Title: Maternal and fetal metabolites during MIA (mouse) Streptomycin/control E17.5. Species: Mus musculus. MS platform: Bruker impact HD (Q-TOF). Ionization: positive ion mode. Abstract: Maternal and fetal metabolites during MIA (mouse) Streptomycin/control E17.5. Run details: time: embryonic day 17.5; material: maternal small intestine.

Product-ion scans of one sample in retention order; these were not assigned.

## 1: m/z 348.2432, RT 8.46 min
81.0710 2
83.0830 2
93.0696 1
95.0873 1
97.1009 1
109.0997 1
112.0281 7
131.0010 6
135.1182 2
136.1205 1
149.0121 5
149.1310 3
167.0229 4
211.1257 1
219.2015 2
223.0508 6
224.0565 1
230.1378 7
232.1380 1
237.2222 12
238.2275 2
293.1803 3
309.1738 1
311.1894 26
311.2620 6
312.1965 4
313.1909 1
329.1993 18
329.2657 4
330.2020 3
331.2099 1
348.2434 100

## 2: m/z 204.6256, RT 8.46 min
81.0694 4
83.0864 6
86.9779 5
97.1017 8
107.0818 4
109.1035 4
112.9925 5
118.9994 5
123.1206 6
131.0006 17
134.9935 4
135.1158 11
149.0122 38
167.0231 33
168.0282 4
184.1207 4
193.1177 100
195.1133 5
202.0577 4
202.1206 23

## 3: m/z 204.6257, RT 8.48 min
79.0519 6
95.0844 20
98.9742 5
109.1037 11
112.9911 13
121.1024 19
123.1165 8
131.0033 62
135.1201 5
149.0130 88
167.0234 51
184.1196 9
184.1656 4
185.0355 6
193.0809 4
193.1170 100
194.1156 9
195.1059 4
202.1190 28

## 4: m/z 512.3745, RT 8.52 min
86.0950 4
104.1066 37
112.0284 6
124.9999 5
184.0720 16
230.1360 9
293.1783 4
311.1936 14
329.2007 8
348.2452 92
348.7472 39
349.2487 6
367.2132 7
510.3281 5
510.3943 100

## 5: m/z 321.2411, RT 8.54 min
81.0752 16
149.0171 5
151.0289 11
167.0247 11
174.9012 9
213.0206 7
214.9689 7
216.9572 9
219.1060 13
221.0360 13
227.0390 11
231.8127 7
240.0204 10
251.1328 8
253.8166 9
276.9531 8
277.0500 7
279.0545 14
279.8668 5
292.1031 9
295.9836 5
319.2211 16
321.2409 100

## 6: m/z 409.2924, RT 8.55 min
99.0769 3
130.9988 3
151.0119 3
151.0650 5
163.0899 4
169.0167 4
177.0193 5
184.9482 5
187.0313 4
198.9727 4
242.1255 3
258.0417 4
260.9311 4
264.2726 3
270.0058 3
281.9078 3
285.2634 3
309.1814 5
310.1998 3
310.3077 3
311.1914 13
313.2838 4
317.0006 4
317.2097 4
333.1491 3
339.1637 3
347.2272 4
353.1392 3
354.7191 3
355.1571 3
361.2375 4
371.0718 4
377.2643 4
389.1902 4
392.2552 3
409.2928 100

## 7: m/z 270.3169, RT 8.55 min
79.0534 7
83.0898 8
84.8783 4
85.1019 26
135.0018 11
137.1347 10
163.1494 7
184.1323 7
188.9416 5
195.0179 8
204.1156 5
211.0840 7
212.2444 5
218.9904 5
219.2153 5
223.0268 3
223.1388 7
224.1359 7
233.9202 6
235.2121 5
237.2245 8
238.2297 5
251.1993 6
253.1004 8
270.3188 100

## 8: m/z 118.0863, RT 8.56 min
76.9336 2
118.0859 100

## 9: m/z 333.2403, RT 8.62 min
81.0687 5
89.0619 6
109.0960 5
122.0279 8
149.0090 7
151.0966 4
153.1284 9
172.9452 9
190.0333 4
196.8691 5
202.8734 8
213.8775 7
214.9646 9
239.2301 8
240.9390 9
241.2188 11
265.8616 5
273.2913 9
286.9362 6
295.1005 7
299.1900 7
311.0754 6
312.7269 11
327.1837 6
329.2038 11
331.1443 7
331.2041 11
331.3353 6
333.2394 100

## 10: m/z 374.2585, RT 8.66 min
79.0539 1
93.0703 2
95.0839 2
107.0837 1
111.0801 1
112.0282 5
123.1191 2
131.0006 3
133.1021 1
149.0127 10
167.0242 3
197.1184 3
206.0662 1
206.1262 5
223.0481 5
243.1464 2
243.1840 2
245.2296 6
263.2390 10
264.2460 2
319.1950 4
337.2050 31
337.2788 2
338.2124 3
339.2163 2
355.2220 6
355.2819 2
374.2588 100

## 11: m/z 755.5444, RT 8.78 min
184.0749 5
377.2657 34
378.2706 10
386.2584 14
386.7605 7
398.2587 9
398.7592 5
401.2668 100
402.2709 24
575.3972 7
575.9004 7

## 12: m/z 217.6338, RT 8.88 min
81.0700 12
95.0855 4
109.1002 7
110.1060 4
112.9903 9
120.0772 5
123.0738 5
123.1184 11
125.0935 6
131.0003 28
133.1025 6
148.9380 7
148.9930 7
149.0131 78
153.9386 5
167.0251 36
175.1508 5
185.0409 5
197.1204 93
198.1277 7
206.1243 100
208.1197 4
215.1376 6
216.0482 4
